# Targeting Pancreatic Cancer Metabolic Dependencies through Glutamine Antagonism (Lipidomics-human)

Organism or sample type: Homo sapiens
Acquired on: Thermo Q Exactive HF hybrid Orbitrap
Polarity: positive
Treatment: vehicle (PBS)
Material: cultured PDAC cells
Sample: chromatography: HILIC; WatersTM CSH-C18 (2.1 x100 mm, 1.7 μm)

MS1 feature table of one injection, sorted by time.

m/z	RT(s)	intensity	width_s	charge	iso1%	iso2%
77.775	1495	1.0e5	6	-	-	-
121.505	1495	8.0e4	10	-	-	-
77.753	1495	7.2e4	11	-	-	-
128.606	1495	5.9e4	23	-	-	-
77.741	1495	5.2e4	10	-	-	-
121.549	1495	4.8e4	11	-	-	-
129.302	1495	4.8e4	26	-	-	-
800.810	1495	4.7e4	21	-	-	-
612.837	1495	4.1e4	26	-	-	-
164.921	1495	3.9e4	27	-	-	-
884.793	1495	3.8e4	24	-	-	-
121.462	1495	3.5e4	11	-	-	-
77.729	1495	3.1e4	9	-	-	-
853.793	1495	2.6e4	26	-	-	-
844.775	1495	2.6e4	24	-	-	-
455.864	1495	2.5e4	28	-	-	-
405.199	1495	2.4e4	15	-	-	-
77.778	1495	2.4e4	9	-	-	-
976.667	1495	2.3e4	26	-	-	-
127.123	1495	2.2e4	24	-	-	-
292.908	1495	2.2e4	18	-	-	-
130.086	1495	2.1e4	18	-	-	-
121.533	1495	2.1e4	19	-	-	-
102.975	1495	2.1e4	14	-	-	-
516.815	1495	2.0e4	42	-	-	-
140.972	1496	1.5e5	40	-	-	-
203.956	1496	1.2e5	37	-	-	-
654.828	1496	1.1e5	19	-	-	-
358.892	1496	8.3e4	16	-	-	-
636.792	1496	7.6e4	19	-	-	-
274.827	1496	7.5e4	16	-	-	-
764.738	1496	7.2e4	26	-	-	-
676.811	1496	6.9e4	21	-	-	-
77.750	1496	6.3e4	10	-	-	-
413.859	1496	6.1e4	27	-	-	-
480.821	1496	5.1e4	19	-	-	-
519.837	1496	3.9e4	19	-	-	-
497.855	1496	3.7e4	18	-	-	-
643.837	1496	3.6e4	24	-	-	-
528.855	1496	3.2e4	18	-	-	-
382.878	1496	3.1e4	16	-	-	-
77.762	1496	3.1e4	19	-	-	-
559.855	1496	2.9e4	27	-	-	-
319.895	1496	2.9e4	15	-	-	-
214.029	1496	2.9e4	26	-	-	-
142.948	1496	2.8e4	19	-	-	-
634.820	1496	2.8e4	22	-	-	-
780.802	1496	2.5e4	24	-	-	-
742.755	1496	2.5e4	16	-	-	-
833.783	1496	2.4e4	13	-	-	-
312.907	1496	2.3e4	22	-	-	-
77.796	1496	2.0e4	17	-	-	-
121.482	1497	1.1e5	8	-	-	-
234.982	1497	1.1e5	14	-	-	-
121.526	1497	1.1e5	9	-	-	-
252.025	1497	9.2e4	31	-	-	-
274.992	1497	7.7e4	17	-	-	-
168.985	1497	6.7e4	17	-	-	-
103.956	1497	6.3e4	531	-	-	-
77.786	1497	6.2e4	5	-	-	-
77.740	1497	6.1e4	14	-	-	-
541.819	1497	5.9e4	29	-	-	-
129.007	1497	4.5e4	13	-	-	-
164.930	1497	4.3e4	11	-	-	-
360.878	1497	3.8e4	17	-	-	-
519.824	1497	3.5e4	18	-	-	-
186.912	1497	3.3e4	24	-	-	-
84.964	1497	3.1e4	17	-	-	-
488.838	1497	2.9e4	9	-	-	-
340.996	1497	2.9e4	16	-	-	-
121.516	1497	2.7e4	17	-	-	-
586.785	1497	2.6e4	59	-	-	-
77.780	1497	2.6e4	14	-	-	-
549.801	1497	2.6e4	15	-	-	-
128.920	1497	2.3e4	19	-	-	-
129.011	1497	2.3e4	22	-	-	-
791.792	1497	2.2e4	26	-	-	-
90.526	1497	2.1e4	16	-	-	-
128.850	1497	2.0e4	10	-	-	-
180.964	1499	1.2e5	33	-	-	-
296.051	1499	7.8e4	33	-	-	-
121.460	1499	5.4e4	14	-	-	-
77.785	1499	5.1e4	8	-	-	-
822.793	1499	4.2e4	17	-	-	-
581.836	1499	3.7e4	24	-	-	-
261.131	1499	3.5e4	36	-	-	-
77.750	1499	3.4e4	21	-	-	-
203.275	1499	3.3e4	29	-	-	-
226.904	1499	2.7e4	21	-	-	-
206.943	1499	2.5e4	30	-	-	-
352.875	1499	2.3e4	24	-	-	-
120.973	1499	2.2e4	22	-	-	-
674.838	1499	2.1e4	13	-	-	-
77.779	1499	2.1e4	14	-	-	-
320.904	1499	2.1e4	17	-	-	-
968.776	1499	2.0e4	13	-	-	-
121.525	1500	9.2e4	9	-	-	-
77.773	1500	5.9e4	7	-	-	-
583.810	1500	3.3e4	28	-	-	-
77.774	1501	6.5e4	14	-	-	-
121.548	1501	3.5e4	10	-	-	-
477.846	1502	1.9e4	33	-	-	-
121.527	1503	6.4e4	11	-	-	-
121.483	1503	6.3e4	7	-	-	-
77.752	1503	5.6e4	6	-	-	-
77.774	1503	5.5e4	5	-	-	-
217.104	1503	4.9e4	38	-	-	-
213.036	1503	2.5e4	34	-	-	-
121.505	1505	4.0e4	10	-	-	-
77.775	1505	3.9e4	6	-	-	-
77.741	1505	3.2e4	10	-	-	-
139.123	1507	1.8e4	9	-	-	-
275.146	1508	1.9e4	28	-	-	-
203.172	1510	3.1e4	10	-	-	-
137.984	1511	1.7e5	625	-	-	-
443.837	1512	3.1e4	51	-	-	-
485.829	1512	1.9e4	27	-	-	-
390.855	1514	2.4e4	19	-	-	-
228.007	1514	2.3e4	29	-	-	-
410.851	1514	2.1e4	17	-	-	-
652.757	1515	2.6e4	52	-	-	-
440.828	1518	5.2e4	45	-	-	-
493.810	1518	1.9e4	14	-	-	-
179.036	1520	2.2e4	34	-	-	-
84.912	1520	1.9e4	24	-	-	-
145.014	1522	1.8e4	48	-	-	-
302.869	1523	3.5e4	15	-	-	-
203.276	1523	2.9e4	30	-	-	-
212.151	1523	2.8e4	29	-	-	-
434.812	1523	2.1e4	14	-	-	-
368.840	1523	2.0e4	14	-	-	-
236.897	1525	4.0e4	15	-	-	-
162.009	1525	2.3e4	31	-	-	-
456.803	1525	2.0e4	11	-	-	-
356.855	1526	3.6e4	12	-	-	-
132.102	1526	2.3e4	237	-	-	-
396.848	1526	2.3e4	14	-	-	-
77.774	1526	2.0e4	15	-	-	-
290.884	1527	7.8e4	14	-	-	-
382.316	1527	2.3e4	30	1	31	-
250.892	1529	1.1e5	14	-	-	-
324.860	1529	5.6e4	10	-	-	-
184.920	1529	5.5e4	14	-	-	-
390.831	1529	3.6e4	11	-	-	-
130.933	1529	3.1e4	21	-	-	-
318.843	1529	1.9e4	13	-	-	-
284.867	1530	9.0e4	13	-	-	-
171.960	1530	2.6e4	22	-	-	-
121.527	1530	2.4e4	23	-	-	-
306.858	1532	5.3e4	11	-	-	-
340.834	1532	2.9e4	11	-	-	-
406.805	1532	2.7e4	11	-	-	-
121.482	1532	2.4e4	17	-	-	-
252.871	1532	2.3e4	15	-	-	-
372.829	1532	2.2e4	13	-	-	-
266.866	1534	9.7e4	13	-	-	-
388.803	1534	2.0e4	13	-	-	-
200.894	1536	7.0e4	15	-	-	-
300.841	1536	6.9e4	13	-	-	-
422.779	1536	3.0e4	9	-	-	-
356.807	1536	2.8e4	10	-	-	-
157.029	1536	2.2e4	50	-	-	-
322.832	1537	5.4e4	12	-	-	-
212.038	1537	2.5e4	12	-	-	-
203.170	1537	2.4e4	12	-	-	-
382.787	1537	2.3e4	13	-	-	-
282.840	1539	1.2e5	16	-	-	-
338.806	1539	5.2e4	38	-	-	-
404.777	1539	2.3e4	13	-	-	-
160.865	1539	1.8e4	12	-	-	-
372.781	1540	1.9e4	40	-	-	-
284.838	1540	1.8e4	20	-	-	-
420.751	1542	2.8e4	34	-	-	-
454.727	1543	2.3e4	37	-	-	-
77.750	1543	2.0e4	6	-	-	-
216.868	1546	1.0e5	35	-	-	-
252.049	1546	3.8e4	23	-	-	-
80.955	1546	2.4e4	34	-	-	-
218.866	1546	2.3e4	31	-	-	-
138.920	1548	8.0e4	31	-	-	-
176.832	1548	4.4e4	6	-	-	-
77.750	1548	2.3e4	14	-	-	-
212.039	1548	2.2e4	7	-	-	-
180.872	1549	5.0e4	22	-	-	-
94.913	1549	4.5e4	15	-	-	-
356.778	1549	2.4e4	28	-	-	-
121.523	1549	2.3e4	15	-	-	-
354.779	1550	7.0e4	30	-	-	-
436.725	1550	3.4e4	27	-	-	-
121.480	1550	2.6e4	14	-	-	-
398.769	1550	2.4e4	27	-	-	-
234.840	1550	2.2e4	21	-	-	-
112.932	1552	1.5e5	40	-	-	-
232.842	1552	8.9e4	21	-	-	-
370.753	1552	5.9e4	21	-	-	-
300.811	1552	5.0e4	31	-	-	-
121.501	1552	2.0e4	26	-	-	-
198.923	1553	1.6e5	34	-	-	-
250.843	1553	1.6e5	33	-	-	-
276.831	1553	3.9e4	21	-	-	-
252.841	1553	3.0e4	33	-	-	-
196.875	1553	2.8e4	35	-	-	-
372.751	1553	2.7e4	20	-	-	-
172.920	1553	2.6e4	26	-	-	-
414.734	1553	2.5e4	27	-	-	-
414.743	1553	2.2e4	20	-	-	-
332.789	1555	6.7e4	31	-	-	-
176.833	1555	5.3e4	10	-	-	-
94.914	1555	3.8e4	11	-	-	-
376.787	1555	3.5e4	22	-	-	-
452.699	1555	2.7e4	18	-	-	-
470.701	1555	2.1e4	25	-	-	-
153.958	1556	5.2e4	34	-	-	-
168.898	1556	2.1e4	29	-	-	-
121.480	1557	2.5e4	18	-	-	-
176.918	1559	4.6e4	17	-	-	-
94.947	1559	4.0e4	17	-	-	-
245.979	1559	3.0e4	35	-	-	-
334.787	1559	2.2e4	31	-	-	-
375.214	1562	3.2e4	42	-	-	-
232.041	1562	3.0e4	38	-	-	-
203.276	1562	2.9e4	22	-	-	-
212.041	1563	2.0e4	8	-	-	-
77.750	1564	2.1e4	15	-	-	-
77.772	1564	2.0e4	20	-	-	-
77.750	1567	2.1e4	15	-	-	-
77.773	1567	2.1e4	15	-	-	-
121.503	1567	1.8e4	7	-	-	-
121.480	1569	2.5e4	10	-	-	-
438.753	1569	2.3e4	13	-	-	-
318.813	1569	1.8e4	19	-	-	-
316.815	1570	6.9e4	19	-	-	-
203.170	1570	2.6e4	29	-	-	-
398.761	1570	2.6e4	38	-	-	-
268.845	1570	2.5e4	22	-	-	-
356.807	1570	1.9e4	17	-	-	-
236.868	1570	1.8e4	22	-	-	-
234.870	1571	1.6e5	21	-	-	-
322.832	1571	2.9e4	14	-	-	-
422.779	1571	2.0e4	15	-	-	-
121.522	1573	2.3e4	15	-	-	-
300.841	1574	6.2e4	18	-	-	-
266.866	1575	3.7e4	19	-	-	-
121.524	1577	2.5e4	25	-	-	-
306.858	1577	2.0e4	17	-	-	-
178.903	1578	1.2e5	25	-	-	-
146.926	1578	3.1e4	21	-	-	-
340.834	1578	2.4e4	17	-	-	-
334.816	1578	2.1e4	19	-	-	-
252.871	1581	5.8e4	26	-	-	-
184.920	1581	2.3e4	19	-	-	-
284.867	1582	6.2e4	22	-	-	-
250.892	1582	2.4e4	22	-	-	-
318.843	1585	3.5e4	29	-	-	-
121.522	1585	2.6e4	39	-	-	-
324.860	1585	2.2e4	25	-	-	-
203.172	1585	2.0e4	55	-	-	-
77.771	1591	2.1e4	19	-	-	-
77.748	1595	2.2e4	10	-	-	-
121.500	1596	1.9e4	33	-	-	-
77.748	1599	2.1e4	21	-	-	-
121.479	1599	2.0e4	15	-	-	-
234.918	1603	2.5e4	74	-	-	-
121.476	1605	2.5e4	22	-	-	-
121.479	1611	2.5e4	14	-	-	-
77.749	1611	2.1e4	13	-	-	-
121.523	1613	2.5e4	18	-	-	-
121.522	1614	2.5e4	32	-	-	-
143.011	1617	2.2e4	62	-	-	-
98.009	1617	1.9e4	53	-	-	-
145.013	1617	1.8e4	15	-	-	-
212.150	1623	3.1e4	51	-	-	-
178.903	1623	2.0e4	49	-	-	-
77.749	1623	2.0e4	18	-	-	-
74.108	1623	1.9e4	43	-	-	-
103.956	1631	4.6e4	71	-	-	-
212.039	1631	3.2e4	73	-	-	-
77.772	1631	2.1e4	17	-	-	-
121.500	1632	1.9e4	17	-	-	-
77.771	1634	2.1e4	22	-	-	-
121.480	1635	2.3e4	21	-	-	-
77.773	1639	2.1e4	15	-	-	-
77.750	1641	2.1e4	18	-	-	-
77.773	1641	1.9e4	13	-	-	-
121.481	1643	2.7e4	14	-	-	-
143.011	1643	1.9e4	15	-	-	-
121.504	1643	1.9e4	24	-	-	-
121.524	1645	2.5e4	14	-	-	-
121.525	1649	2.3e4	7	-	-	-
77.751	1649	2.0e4	15	-	-	-
77.752	1653	2.0e4	19	-	-	-
121.525	1656	2.5e4	26	-	-	-
74.086	1659	2.2e4	33	-	-	-
212.152	1660	3.1e4	12	-	-	-
212.041	1660	2.9e4	33	-	-	-
77.773	1664	2.2e4	28	-	-	-
77.750	1666	2.0e4	10	-	-	-
121.523	1668	2.1e4	6	-	-	-
121.502	1673	1.9e4	12	-	-	-
212.039	1679	3.4e4	26	-	-	-
121.479	1679	2.4e4	18	-	-	-
97.974	1679	2.0e4	36	-	-	-
98.009	1688	2.0e4	47	-	-	-
121.480	1689	2.4e4	25	-	-	-
121.524	1689	2.4e4	32	-	-	-
121.481	1691	2.6e4	7	-	-	-
121.502	1693	1.8e4	24	-	-	-
77.773	1695	2.2e4	11	-	-	-
77.750	1695	2.1e4	11	-	-	-
74.086	1698	3.3e4	8	-	-	-
212.040	1698	3.3e4	18	-	-	-
121.526	1700	2.3e4	6	-	-	-
121.482	1703	2.1e4	8	-	-	-
121.479	1704	2.5e4	36	-	-	-
77.773	1706	2.3e4	22	-	-	-
143.011	1709	2.1e4	85	-	-	-
121.522	1714	2.5e4	33	-	-	-
77.750	1714	2.2e4	13	-	-	-
121.500	1714	1.9e4	28	-	-	-
121.522	1716	1.9e4	11	-	-	-
77.749	1717	2.1e4	18	-	-	-
212.039	1720	3.6e4	21	-	-	-
77.748	1723	2.1e4	13	-	-	-
121.476	1724	2.4e4	7	-	-	-
77.771	1725	2.1e4	28	-	-	-
121.501	1728	1.9e4	28	-	-	-
121.523	1730	2.6e4	10	-	-	-
74.109	1734	3.6e4	39	-	-	-
121.479	1734	2.5e4	14	-	-	-
77.771	1734	2.0e4	24	-	-	-
121.523	1738	2.2e4	10	-	-	-
77.749	1738	2.0e4	7	-	-	-
121.479	1742	2.6e4	18	-	-	-
77.772	1754	1.9e4	26	-	-	-
121.480	1756	2.4e4	11	-	-	-
203.276	1759	2.0e4	19	-	-	-
121.525	1760	2.3e4	7	-	-	-
121.524	1763	2.4e4	21	-	-	-
121.479	1764	2.4e4	10	-	-	-
121.501	1767	2.0e4	43	-	-	-
121.524	1770	2.4e4	12	-	-	-
77.750	1770	2.1e4	15	-	-	-
121.480	1777	2.6e4	17	-	-	-
77.772	1777	2.0e4	14	-	-	-
121.502	1777	1.9e4	6	-	-	-
121.481	1781	2.1e4	7	-	-	-
121.479	1786	2.5e4	7	-	-	-
77.772	1788	2.1e4	10	-	-	-
77.749	1789	2.0e4	10	-	-	-
74.086	1792	3.7e4	25	-	-	-
77.772	1795	2.0e4	7	-	-	-
